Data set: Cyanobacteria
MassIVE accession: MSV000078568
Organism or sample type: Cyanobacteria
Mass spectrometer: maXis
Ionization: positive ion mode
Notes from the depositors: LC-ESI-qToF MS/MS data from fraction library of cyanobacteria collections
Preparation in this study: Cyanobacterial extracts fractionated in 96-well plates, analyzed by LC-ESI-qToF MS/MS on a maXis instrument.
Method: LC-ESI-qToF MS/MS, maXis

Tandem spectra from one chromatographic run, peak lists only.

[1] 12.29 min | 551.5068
above 15% of base peak: 130.153; 134.096; 248.137; 282.318; 296.325; 299.349; 333.958; 367.147; 378.376; 379.376; 392.401; 418.935; 425.215; 463.245; 481.261; 483.543; 487.168; 492.550; 493.554; 496.576; 508.550; 514.136; 537.420; 540.335; 548.569; 548.607; 549.307; 549.578

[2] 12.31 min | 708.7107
below 15%: 147.118; 173.083; 194.830; 226.952; 275.129; 301.218; 321.872; 362.929; 371.172; 383.138; 418.869; 494.542; 552.734; 608.383; 639.376; 663.200; 665.448; 705.771; 706.126; 707.150
above 15% of base peak: 439.206; 495.264; 496.270; 551.330; 552.331; 607.392; 663.455; 664.451

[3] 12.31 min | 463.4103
above 15% of base peak: 135.010; 149.026; 158.969; 159.962; 184.009; 185.090; 185.887; 216.067; 226.951; 236.231; 239.084; 256.967; 297.129; 325.057; 332.180; 376.013; 382.146; 393.214; 394.152; 395.362; 413.204; 423.254; 430.918; 460.324; 461.170; 461.242; 461.273; 461.306

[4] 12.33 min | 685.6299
below 15%: 226.953; 362.921; 429.097; 430.912; 613.348; 665.474
above 15% of base peak: 683.430

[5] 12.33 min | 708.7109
below 15%: 383.142; 440.205; 497.271; 553.329; 608.393; 665.457; 666.465
above 15% of base peak: 439.201; 495.265; 496.269; 551.327; 552.329; 607.386; 663.451; 664.456

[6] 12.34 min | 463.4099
above 15% of base peak: 97.103; 149.026; 158.964; 179.030; 212.144; 224.998; 226.954; 227.173; 242.286; 256.909; 257.924; 259.076; 331.226; 389.202; 393.206; 394.208; 419.267; 419.332; 434.323; 460.299; 461.274

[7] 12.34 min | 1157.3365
below 15%: 158.964; 226.950; 362.926; 430.920; 447.898; 495.333; 496.571; 498.904
above 15% of base peak: 494.565; 495.568

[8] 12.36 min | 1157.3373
below 15%: 158.959; 209.037; 226.951; 496.572; 498.902
above 15% of base peak: 494.564; 495.567

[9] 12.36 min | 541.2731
above 15% of base peak: 123.098; 200.955; 203.065; 226.255; 226.944; 254.280; 261.065; 265.963; 272.132; 333.944; 338.361; 415.348; 427.861; 454.208; 455.222; 458.296; 483.246; 485.278; 487.415; 502.518; 504.027; 507.293; 521.142; 523.294; 527.527; 538.584; 539.326; 539.591

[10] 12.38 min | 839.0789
below 15%: 158.963; 165.013; 174.080; 174.124; 176.137; 176.144; 179.115; 233.191; 294.938; 362.922; 430.915; 498.905; 507.301; 507.815; 510.340; 566.889; 567.903; 634.887; 636.900; 663.448; 685.431; 702.865; 770.838; 771.485
above 15% of base peak: 173.078; 226.952

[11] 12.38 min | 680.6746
below 15%: 383.142; 440.206; 497.271; 552.331; 607.392; 608.396; 665.461
above 15% of base peak: 439.205; 495.266; 496.269; 551.329; 663.455; 664.455

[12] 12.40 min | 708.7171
below 15%: 440.209; 497.272; 553.335; 608.396; 665.460
above 15% of base peak: 439.203; 495.267; 496.270; 551.329; 552.332; 607.390; 663.455; 664.457

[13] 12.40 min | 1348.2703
below 15%: 430.916; 687.447
above 15% of base peak: 685.434; 686.439

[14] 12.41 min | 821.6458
below 15%: 149.018; 156.073; 158.155; 158.964; 163.148; 201.254; 227.957; 265.966; 294.943; 329.020; 426.265; 430.903; 460.291; 490.278; 492.801; 498.911; 537.909; 566.465; 686.589; 701.397; 728.813; 787.537; 819.531
above 15% of base peak: 162.126; 226.951; 685.435; 686.441; 687.449

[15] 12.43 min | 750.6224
below 15%: 226.952; 419.249; 419.747; 495.263; 608.389; 663.457; 693.348; 713.382
above 15% of base peak: 685.436; 686.439; 709.380; 710.381; 711.379; 712.376

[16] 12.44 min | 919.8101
below 15%: 173.087; 187.099; 200.952; 255.193; 256.197; 256.300; 257.045; 258.102; 259.081; 259.121; 263.122; 265.964; 306.887; 311.934; 430.925; 448.900; 531.403; 538.379; 587.872; 685.437; 717.660; 816.048; 825.601
above 15% of base peak: 226.952; 257.099; 261.132

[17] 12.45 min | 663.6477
below 15%: 188.118; 265.959; 289.166; 304.271; 327.078; 363.172; 384.147; 388.880; 430.905; 441.206; 487.578; 609.392; 660.394; 660.614; 661.560
above 15% of base peak: 158.963; 226.950; 362.927; 383.138; 439.201; 440.210; 495.264; 496.268; 497.268; 551.324; 552.336; 607.390; 608.392

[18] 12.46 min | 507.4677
above 15% of base peak: 127.033; 131.004; 142.056; 156.069; 156.983; 158.966; 165.008; 170.092; 227.951; 230.122; 232.901; 239.146; 256.295; 257.277; 268.297; 272.196; 300.965; 435.215; 436.948; 437.241; 438.245; 439.166; 441.291; 503.804; 504.510; 505.203; 505.312; 505.514

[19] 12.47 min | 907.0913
below 15%: 129.988; 142.937; 201.069; 227.960; 241.171; 243.080; 246.095; 249.143; 272.974; 294.933; 311.297; 430.910; 566.820; 566.886; 639.302; 685.426; 702.857; 806.844; 838.837; 903.563; 904.557
above 15% of base peak: 158.964; 226.950; 245.098; 362.923; 498.899; 634.876; 770.844

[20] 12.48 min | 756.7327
below 15%: 95.068; 158.962; 227.953; 265.952; 333.944; 362.923; 404.918; 424.796; 439.262; 484.971; 493.761; 494.579; 567.426; 585.454; 663.453; 687.437; 692.142; 714.381; 715.417; 754.416; 754.616
above 15% of base peak: 94.064; 226.950; 685.431; 686.429; 711.381; 712.377; 713.376

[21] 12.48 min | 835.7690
below 15%: 152.100; 174.079; 176.115; 178.156; 335.221; 429.088; 432.901; 439.104; 442.291; 447.911; 455.323; 568.996; 685.435; 699.232; 699.816; 711.363; 770.844; 831.479
above 15% of base peak: 158.961; 173.077; 226.950; 362.922; 430.906; 498.913; 566.890; 634.870; 702.856; 833.648

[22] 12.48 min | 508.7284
above 15% of base peak: 200.114; 211.239; 215.090; 256.257; 280.854; 299.121; 304.930; 316.797; 327.206; 372.981; 374.971; 381.207; 383.109; 424.181; 433.232; 437.234; 441.290; 441.776; 450.802; 452.521; 466.506; 475.310; 489.772; 505.336; 505.513; 506.299; 506.334; 506.543

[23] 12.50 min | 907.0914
below 15%: 216.957; 227.951; 236.984; 244.234; 265.973; 401.935; 412.471; 443.937; 568.903; 575.475; 720.683; 783.434; 835.662; 864.306; 904.568; 904.686
above 15% of base peak: 158.963; 226.951; 294.936; 362.928; 430.913; 494.564; 498.897; 566.890; 634.876; 702.866; 770.849; 903.562

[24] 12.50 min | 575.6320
above 15% of base peak: 166.011; 200.948; 226.954; 231.933; 242.923; 252.202; 273.182; 291.193; 303.137; 309.989; 351.875; 373.136; 382.787; 385.243; 430.905; 439.839; 447.828; 448.211; 464.532; 491.240; 507.316; 544.948; 557.465; 573.340; 573.413; 573.470; 573.842

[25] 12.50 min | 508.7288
above 15% of base peak: 127.037; 129.986; 215.089; 226.952; 227.972; 238.946; 254.289; 255.311; 284.296; 304.978; 363.783; 392.324; 395.230; 422.246; 433.395; 438.238; 439.250; 441.125; 441.306; 466.193; 466.494; 492.553; 505.189; 506.271; 506.344; 506.474; 506.554; 507.152

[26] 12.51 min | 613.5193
above 15% of base peak: 130.013; 158.963; 189.053; 216.919; 226.953; 230.931; 231.915; 243.951; 251.126; 252.885; 265.029; 275.020; 284.252; 332.205; 339.058; 340.348; 379.939; 393.050; 408.898; 474.114; 494.558; 578.352; 610.054; 610.377; 610.665; 611.269; 611.505; 611.896
